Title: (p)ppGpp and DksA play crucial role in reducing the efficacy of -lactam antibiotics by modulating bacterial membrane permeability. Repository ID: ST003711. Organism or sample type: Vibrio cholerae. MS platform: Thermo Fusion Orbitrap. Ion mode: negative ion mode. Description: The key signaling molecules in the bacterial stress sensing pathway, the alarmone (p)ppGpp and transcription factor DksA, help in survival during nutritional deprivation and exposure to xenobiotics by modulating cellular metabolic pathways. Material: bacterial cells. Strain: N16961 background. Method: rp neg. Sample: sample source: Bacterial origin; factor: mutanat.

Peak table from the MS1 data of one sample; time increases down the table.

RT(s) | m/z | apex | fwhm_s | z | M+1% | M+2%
3 | 205.9233 | 2.5e4 | 11 | - | - | -
3 | 196.8849 | 2.5e4 | 11 | - | - | -
3 | 240.9110 | 2.3e4 | 18 | - | - | -
3 | 196.8945 | 1.4e4 | 15 | - | - | -
5 | 408.8233 | 2.7e4 | 15 | - | - | -
8 | 540.8213 | 1.4e4 | 19 | - | - | -
8 | 188.8614 | 5.7e3 | 23 | - | - | -
10 | 342.8775 | 4.7e3 | 14 | - | - | -
10 | 557.8113 | 4.7e3 | 7 | - | - | -
10 | 246.9654 | 2.9e3 | 16 | - | - | -
10 | 405.8640 | 2.9e3 | 9 | - | - | -
12 | 303.8962 | 7.2e3 | 25 | - | - | -
12 | 194.9886 | 4.5e3 | 21 | - | - | -
12 | 535.0847 | 4.4e3 | 11 | - | - | -
12 | 464.8024 | 3.7e3 | 9 | - | - | -
12 | 142.9750 | 3.6e3 | 12 | - | - | -
14 | 439.8368 | 4.3e3 | 16 | - | - | -
14 | 179.0349 | 3.2e3 | 11 | - | - | -
14 | 274.9094 | 3.0e3 | 19 | - | - | -
14 | 257.9586 | 3.0e3 | 16 | - | - | -
16 | 462.8052 | 9.2e3 | 19 | - | - | -
16 | 148.9700 | 8.8e3 | 27 | - | - | -
16 | 384.8624 | 6.4e3 | 19 | - | - | -
16 | 98.9557 | 5.8e3 | 21 | - | - | -
16 | 141.0556 | 4.4e3 | 25 | - | - | -
16 | 608.8090 | 4.4e3 | 12 | - | - | -
16 | 193.9323 | 4.1e3 | 18 | - | - | -
16 | 617.2213 | 3.0e3 | 16 | - | - | -
16 | 235.9605 | 2.8e3 | 9 | - | - | -
17 | 203.9367 | 2.5e4 | 32 | - | - | -
17 | 138.8600 | 7.0e3 | 16 | - | - | -
17 | 456.8616 | 4.7e3 | 19 | - | - | -
17 | 190.8585 | 4.3e3 | 12 | - | - | -
17 | 115.0147 | 3.9e3 | 16 | - | - | -
17 | 139.0400 | 3.1e3 | 18 | - | - | -
19 | 153.8999 | 2.3e4 | 11 | - | - | -
19 | 232.7641 | 8.1e3 | 11 | - | - | -
19 | 121.9439 | 7.5e3 | 27 | - | - | -
19 | 328.8309 | 4.7e3 | 11 | - | - | -
19 | 542.8218 | 3.9e3 | 14 | - | - | -
